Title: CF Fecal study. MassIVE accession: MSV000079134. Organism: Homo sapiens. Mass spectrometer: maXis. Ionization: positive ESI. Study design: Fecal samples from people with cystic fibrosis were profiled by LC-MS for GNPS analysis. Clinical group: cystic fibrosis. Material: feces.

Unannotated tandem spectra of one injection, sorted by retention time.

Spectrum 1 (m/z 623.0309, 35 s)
mz[143.0711] = 100.00
mz[145.0502] = 22.74
mz[166.0848] = 86.96
mz[183.9629] = 18.01
mz[185.0797] = 25.59
mz[203.0905] = 82.45
mz[212.9166] = 21.32
mz[221.1031] = 31.52
mz[269.9370] = 42.17
mz[278.0449] = 17.53
mz[290.9227] = 27.24
mz[383.1536] = 19.20
mz[391.9696] = 21.56
mz[393.9728] = 19.90
mz[413.9748] = 45.72
mz[415.9716] = 41.46
mz[475.9955] = 22.50
mz[477.9863] = 29.85
mz[540.0048] = 46.91
mz[558.0296] = 21.80
mz[559.0141] = 24.17
mz[623.0273] = 85.06

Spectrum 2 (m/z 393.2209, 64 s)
mz[100.0773] = 4.71
mz[145.1322] = 4.71
mz[149.0214] = 11.27
mz[187.1444] = 18.26
mz[188.0691] = 9.13
mz[205.0983] = 7.35
mz[209.1249] = 100.00
mz[309.1829] = 6.49
mz[311.1534] = 12.27
mz[355.1820] = 5.71
mz[357.2030] = 5.92
mz[377.2066] = 5.42
mz[391.2061] = 6.56

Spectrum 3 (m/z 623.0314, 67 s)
mz[143.0691] = 20.76
mz[265.9445] = 24.57
mz[274.9269] = 21.64
mz[331.9538] = 51.17
mz[373.9634] = 23.98
mz[393.9666] = 60.54
mz[395.9788] = 23.11
mz[411.9757] = 24.57
mz[413.9763] = 52.93
mz[415.9666] = 37.43
mz[416.9579] = 41.53
mz[455.9843] = 52.93
mz[475.9913] = 43.01
mz[477.9970] = 43.60
mz[540.0054] = 63.77
mz[558.0169] = 37.43
mz[623.0296] = 100.00

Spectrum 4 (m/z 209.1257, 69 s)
mz[119.0676] = 6.60
mz[120.0719] = 4.77
mz[144.0723] = 3.49
mz[145.0807] = 5.95
mz[150.0699] = 3.70
mz[176.1152] = 3.81
mz[185.1191] = 3.65
mz[189.0711] = 4.02
mz[190.0758] = 17.75
mz[195.1316] = 7.88
mz[209.1250] = 100.00

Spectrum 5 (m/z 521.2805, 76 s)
mz[133.0617] = 9.16
mz[146.0603] = 18.65
mz[159.0932] = 7.77
mz[188.0715] = 100.00
mz[189.0713] = 8.55
mz[205.0956] = 33.94
mz[206.1023] = 9.67
mz[209.1257] = 12.95
mz[212.1263] = 8.72
mz[230.1380] = 12.87
mz[248.1451] = 7.25
mz[307.2044] = 5.53
mz[336.2062] = 8.81
mz[437.2383] = 11.05
mz[438.2346] = 6.05
mz[467.2519] = 27.03
mz[485.2636] = 11.49
mz[521.2789] = 5.96

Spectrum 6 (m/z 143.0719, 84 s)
mz[70.9628] = 13.59
mz[115.0530] = 67.77
mz[116.0588] = 34.18
mz[117.0555] = 56.69
mz[118.0657] = 40.97
mz[143.0733] = 100.00

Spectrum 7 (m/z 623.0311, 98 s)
mz[186.9619] = 23.43
mz[246.9219] = 12.76
mz[267.9398] = 17.30
mz[287.9481] = 18.89
mz[290.9244] = 13.46
mz[292.9194] = 14.51
mz[309.9445] = 17.49
mz[329.9610] = 28.33
mz[331.9541] = 24.66
mz[349.9715] = 16.43
mz[351.9608] = 16.96
mz[353.9564] = 18.19
mz[393.9726] = 34.26
mz[413.9763] = 22.38
mz[455.9862] = 17.83
mz[457.9754] = 12.76
mz[475.9945] = 37.93
mz[477.9893] = 42.83
mz[494.0011] = 15.56
mz[540.0023] = 100.00
mz[558.0125] = 39.17
mz[623.0358] = 74.64

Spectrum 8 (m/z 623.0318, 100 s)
mz[203.0905] = 17.43
mz[287.9530] = 21.78
mz[289.9402] = 18.51
mz[292.9499] = 15.25
mz[311.9467] = 22.66
mz[331.9542] = 17.65
mz[351.9696] = 16.56
mz[352.0159] = 15.69
mz[352.9441] = 19.82
mz[393.9710] = 22.23
mz[411.9826] = 16.77
mz[413.9753] = 18.96
mz[415.9709] = 17.86
mz[455.9851] = 23.09
mz[457.9831] = 15.90
mz[475.9880] = 49.00
mz[477.9867] = 21.78
mz[478.9830] = 17.86
mz[540.0058] = 72.78
mz[541.0043] = 22.88
mz[558.0105] = 36.16
mz[623.0338] = 100.00

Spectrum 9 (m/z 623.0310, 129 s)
mz[99.9949] = 20.40
mz[227.9268] = 20.01
mz[228.9745] = 12.95
mz[269.9368] = 14.91
mz[287.9504] = 16.08
mz[329.9616] = 15.89
mz[331.9553] = 28.05
mz[336.9491] = 22.75
mz[353.9536] = 14.32
mz[393.9716] = 41.38
mz[395.9670] = 14.91
mz[411.9802] = 20.21
mz[413.9706] = 24.71
mz[415.9716] = 28.24
mz[455.9904] = 15.30
mz[457.9776] = 16.08
mz[475.9887] = 38.63
mz[477.9857] = 12.95
mz[540.0057] = 66.11
mz[541.0165] = 13.34
mz[558.0146] = 50.61
mz[623.0328] = 100.00

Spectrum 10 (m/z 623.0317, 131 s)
mz[155.0849] = 26.16
mz[204.9717] = 26.64
mz[246.9186] = 27.38
mz[254.9258] = 21.03
mz[287.9506] = 29.09
mz[290.0137] = 24.20
mz[291.9377] = 28.37
mz[292.9245] = 22.74
mz[329.9601] = 25.42
mz[333.9488] = 20.78
mz[351.9602] = 26.16
mz[353.9544] = 25.19
mz[393.9711] = 40.58
mz[413.9770] = 38.39
mz[414.9573] = 23.23
mz[455.9856] = 29.09
mz[475.9971] = 42.54
mz[477.9860] = 70.91
mz[477.9933] = 45.24
mz[540.0056] = 81.66
mz[558.0153] = 51.10
mz[623.0317] = 100.00

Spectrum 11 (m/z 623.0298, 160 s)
mz[285.9471] = 26.49
mz[289.9452] = 19.55
mz[289.9983] = 20.30
mz[290.9291] = 18.81
mz[291.9391] = 32.92
mz[311.9357] = 21.04
mz[331.9515] = 26.24
mz[333.9601] = 29.70
mz[371.9699] = 25.00
mz[374.9446] = 19.06
mz[393.9654] = 49.01
mz[413.9683] = 17.33
mz[455.9902] = 31.19
mz[457.9840] = 24.26
mz[477.9894] = 60.64
mz[540.0067] = 78.22
mz[558.0163] = 41.09
mz[623.0325] = 100.00

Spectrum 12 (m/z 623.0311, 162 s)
mz[125.9926] = 19.06
mz[227.9864] = 13.00
mz[245.9376] = 13.34
mz[287.9443] = 15.60
mz[289.9427] = 15.94
mz[331.9541] = 16.47
mz[349.9638] = 17.84
mz[351.9572] = 11.43
mz[352.9493] = 16.11
mz[373.9614] = 17.16
mz[393.9679] = 36.22
mz[413.9755] = 21.14
mz[415.9719] = 15.26
mz[455.9848] = 28.06
mz[475.9923] = 15.77
mz[477.9925] = 27.73
mz[540.0066] = 100.00
mz[541.0071] = 11.43
mz[558.0113] = 50.59
mz[623.0278] = 38.65

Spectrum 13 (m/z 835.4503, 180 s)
mz[143.0683] = 8.22
mz[203.0946] = 9.78
mz[221.1014] = 10.89
mz[279.1498] = 4.48
mz[309.1799] = 6.48
mz[316.1321] = 8.09
mz[407.2404] = 7.29
mz[429.2207] = 100.00
mz[430.2246] = 13.33
mz[431.2193] = 6.67

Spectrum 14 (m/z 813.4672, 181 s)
mz[145.0487] = 4.36
mz[196.1327] = 4.66
mz[210.1121] = 5.69
mz[230.1380] = 6.21
mz[245.1833] = 14.43
mz[323.1962] = 40.58
mz[324.1985] = 13.90
mz[325.2068] = 4.03
mz[353.2065] = 9.91
mz[371.2172] = 49.58
mz[372.2194] = 16.13
mz[389.2282] = 13.50
mz[390.2309] = 5.55
mz[407.2395] = 100.00
mz[408.2428] = 24.18
mz[409.2424] = 7.54

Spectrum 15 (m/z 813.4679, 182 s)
mz[210.1129] = 9.25
mz[245.1817] = 4.73
mz[258.1320] = 4.41
mz[323.1967] = 29.79
mz[324.1998] = 8.82
mz[353.2072] = 7.79
mz[371.2176] = 22.05
mz[372.2174] = 7.34
mz[389.2270] = 20.24
mz[390.2297] = 6.13
mz[407.2379] = 100.00
mz[408.2401] = 25.76
mz[409.2404] = 4.09

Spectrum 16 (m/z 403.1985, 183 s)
mz[128.1052] = 7.78
mz[135.0793] = 7.58
mz[138.0528] = 7.58
mz[140.1082] = 6.05
mz[143.0583] = 5.62
mz[161.0667] = 5.39
mz[164.1069] = 42.77
mz[168.1041] = 6.33
mz[186.1106] = 8.04
mz[194.1169] = 9.49
mz[196.1326] = 16.96
mz[210.1125] = 13.40
mz[212.1277] = 31.64
mz[214.1437] = 8.95
mz[230.1381] = 49.22
mz[245.1861] = 14.58
mz[277.1883] = 9.49
mz[323.1971] = 100.00
mz[325.2228] = 6.92
mz[353.2050] = 15.59
mz[371.2180] = 79.25
mz[389.2281] = 41.65

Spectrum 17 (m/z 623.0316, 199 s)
mz[147.0703] = 16.20
mz[199.1806] = 21.27
mz[300.1578] = 34.63
mz[395.9655] = 24.70
mz[397.2076] = 69.65
mz[415.9629] = 16.81
mz[457.9865] = 15.99
mz[475.9978] = 25.93
mz[477.9901] = 18.83
mz[540.0041] = 74.11
mz[558.0126] = 22.47
mz[621.2718] = 18.83
mz[623.0331] = 100.00

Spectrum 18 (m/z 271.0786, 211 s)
mz[107.0869] = 4.22
mz[150.9970] = 6.22
mz[153.0482] = 4.95
mz[161.1334] = 6.64
mz[191.1377] = 3.80
mz[197.0413] = 5.19
mz[223.0599] = 6.52
mz[225.0345] = 9.72
mz[225.0718] = 12.55
mz[251.1596] = 5.85
mz[252.1668] = 5.85
mz[253.0674] = 4.28
mz[271.0779] = 100.00

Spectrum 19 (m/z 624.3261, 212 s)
mz[147.0758] = 11.26
mz[230.1113] = 4.95
mz[248.1231] = 4.62
mz[416.2130] = 8.48
mz[475.9909] = 5.37
mz[540.0035] = 8.15
mz[541.0092] = 4.86
mz[618.3139] = 4.01
mz[622.0294] = 100.00
mz[624.3224] = 4.95

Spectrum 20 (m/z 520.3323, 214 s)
mz[133.0872] = 14.07
mz[136.0738] = 6.62
mz[164.0663] = 4.53
mz[167.0800] = 4.60
mz[169.0971] = 7.39
mz[177.1120] = 20.48
mz[180.0986] = 7.95
mz[199.1837] = 5.71
mz[209.1106] = 4.81
mz[221.1403] = 12.68
mz[243.1340] = 8.44
mz[244.1151] = 5.65
mz[265.1587] = 6.76
mz[295.1639] = 8.29
mz[371.2246] = 5.23
mz[403.2091] = 5.09
mz[459.2793] = 5.09
mz[484.2022] = 10.38
mz[503.3051] = 100.00
mz[504.3081] = 24.52
mz[518.2044] = 6.13
mz[520.3339] = 47.17

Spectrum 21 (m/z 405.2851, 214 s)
mz[124.0789] = 7.07
mz[129.1020] = 5.51
mz[143.1142] = 8.63
mz[164.1060] = 5.92
mz[177.1030] = 6.16
mz[180.1020] = 97.22
mz[181.1024] = 17.00
mz[182.1121] = 7.56
mz[189.1330] = 5.67
mz[205.0962] = 12.49
mz[215.1392] = 8.54
mz[242.1500] = 6.65
mz[255.1172] = 8.71
mz[272.1712] = 7.81
mz[302.0676] = 7.89
mz[303.1686] = 100.00
mz[304.1732] = 24.65
mz[305.1814] = 16.85
mz[323.1957] = 8.47
mz[377.1415] = 6.65
mz[387.2337] = 7.97
mz[403.1525] = 8.63

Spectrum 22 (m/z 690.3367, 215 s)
mz[116.0697] = 6.16
mz[136.0811] = 4.37
mz[213.1229] = 100.00
mz[214.1266] = 9.30
mz[217.0968] = 4.06
mz[245.0944] = 8.37
mz[281.0920] = 4.13
mz[301.1238] = 10.96
mz[331.1245] = 4.74
mz[478.2233] = 8.62
mz[479.2205] = 7.57
mz[528.2870] = 5.54
mz[545.2548] = 4.19
mz[672.3329] = 5.17
mz[690.3370] = 18.71

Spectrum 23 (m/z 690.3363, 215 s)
mz[116.0697] = 12.06
mz[203.0819] = 5.93
mz[212.0715] = 4.82
mz[213.1221] = 100.00
mz[214.1233] = 10.26
mz[245.0948] = 4.82
mz[301.1164] = 8.03
mz[329.1140] = 8.37
mz[347.1285] = 5.50
mz[358.1765] = 4.72
mz[478.2184] = 15.17
mz[528.2779] = 6.18
mz[655.3199] = 7.34
mz[672.3295] = 5.45
mz[690.3379] = 13.33

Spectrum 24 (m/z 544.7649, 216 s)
mz[115.0400] = 9.32
mz[127.0362] = 8.20
mz[128.0685] = 8.92
mz[133.0521] = 7.01
mz[143.1161] = 7.20
mz[145.0479] = 18.91
mz[156.0833] = 8.13
mz[163.0612] = 22.61
mz[241.0703] = 7.07
mz[259.0833] = 17.71
mz[289.0865] = 8.59
mz[295.1013] = 29.74
mz[296.1030] = 7.67
mz[325.1129] = 17.25
mz[430.3298] = 39.53
mz[431.3346] = 15.53
mz[448.3416] = 30.81
mz[535.7614] = 100.00
mz[536.2596] = 58.64
mz[536.7664] = 16.32
mz[537.7643] = 9.45
mz[544.7687] = 21.15

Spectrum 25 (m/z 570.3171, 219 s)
mz[120.0838] = 20.35
mz[136.0729] = 12.67
mz[150.0605] = 23.61
mz[187.1465] = 17.46
mz[197.1280] = 12.28
mz[201.1273] = 12.67
mz[213.1206] = 56.24
mz[214.1264] = 19.19
mz[215.1336] = 14.01
mz[229.1485] = 19.00
mz[245.1143] = 22.45
mz[257.0871] = 45.67
mz[373.1108] = 16.32
mz[375.1368] = 13.43
mz[551.2720] = 19.58
mz[570.3168] = 100.00

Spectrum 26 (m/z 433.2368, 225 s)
mz[120.0794] = 11.94
mz[130.0681] = 14.28
mz[130.0850] = 5.14
mz[144.1034] = 7.24
mz[151.1081] = 4.44
mz[159.0922] = 5.46
mz[177.1035] = 5.14
mz[187.0856] = 9.14
mz[200.1372] = 6.67
mz[205.0957] = 6.09
mz[222.1005] = 4.76
mz[230.1226] = 4.76
mz[253.1437] = 6.54
mz[255.1424] = 5.65
mz[263.1389] = 7.30
mz[265.2518] = 5.91
mz[273.1415] = 4.51
mz[276.1328] = 4.70
mz[303.1708] = 6.98
mz[304.1253] = 9.14
mz[431.1660] = 6.85
mz[433.2361] = 100.00

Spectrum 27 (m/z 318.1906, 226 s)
mz[108.0432] = 6.98
mz[123.0437] = 50.10
mz[124.0449] = 6.21
mz[124.0760] = 7.82
mz[133.0870] = 5.93
mz[136.0392] = 100.00
mz[137.0412] = 13.42
mz[137.0586] = 6.82
mz[154.0492] = 41.53
mz[155.0520] = 5.21
mz[159.0926] = 6.54
mz[165.0538] = 27.83
mz[167.0855] = 5.32
mz[177.1137] = 4.05
mz[180.0997] = 6.10
mz[181.0210] = 5.15
mz[300.0833] = 11.42
mz[301.1284] = 4.88
mz[301.1527] = 10.14

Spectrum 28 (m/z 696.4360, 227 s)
mz[129.0681] = 4.53
mz[133.0862] = 22.81
mz[137.0578] = 4.40
mz[177.1143] = 9.48
mz[309.1848] = 9.74
mz[353.2235] = 6.14
mz[428.1970] = 4.09
mz[441.2632] = 5.46
mz[591.3604] = 5.15
mz[679.4049] = 43.46
mz[680.4144] = 11.53
mz[681.4266] = 4.96
mz[694.3636] = 5.58
mz[696.4388] = 100.00

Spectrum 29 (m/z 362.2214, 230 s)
mz[102.0666] = 9.91
mz[124.0802] = 31.79
mz[133.0862] = 82.28
mz[134.0896] = 7.22
mz[146.0924] = 26.34
mz[155.0998] = 43.24
mz[157.0847] = 4.99
mz[164.1025] = 22.81
mz[168.1059] = 5.30
mz[177.1121] = 100.00
mz[199.1259] = 56.05
mz[204.1067] = 5.22
mz[219.1283] = 11.75
mz[221.1380] = 25.12
mz[233.0783] = 5.38
mz[246.0720] = 7.60
mz[265.1653] = 10.22
mz[283.1289] = 5.22
mz[309.1886] = 11.29
mz[311.1924] = 5.22
mz[351.1993] = 5.61
mz[353.2127] = 7.68

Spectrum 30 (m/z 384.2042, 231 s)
mz[120.0792] = 11.12
mz[133.0860] = 12.95
mz[144.0769] = 9.77
mz[166.0880] = 38.99
mz[177.1113] = 19.73
mz[188.1026] = 17.83
mz[191.1156] = 6.10
mz[196.0869] = 6.71
mz[199.0948] = 5.90
mz[210.1143] = 22.38
mz[219.1137] = 12.00
mz[232.1286] = 9.29
mz[263.1261] = 20.34
mz[264.1319] = 5.90
mz[276.1516] = 10.24
mz[351.7012] = 6.17
mz[373.2105] = 11.32
mz[373.7157] = 19.73
mz[381.1903] = 5.90
mz[381.6980] = 19.67
mz[382.1808] = 7.26
mz[384.2047] = 100.00
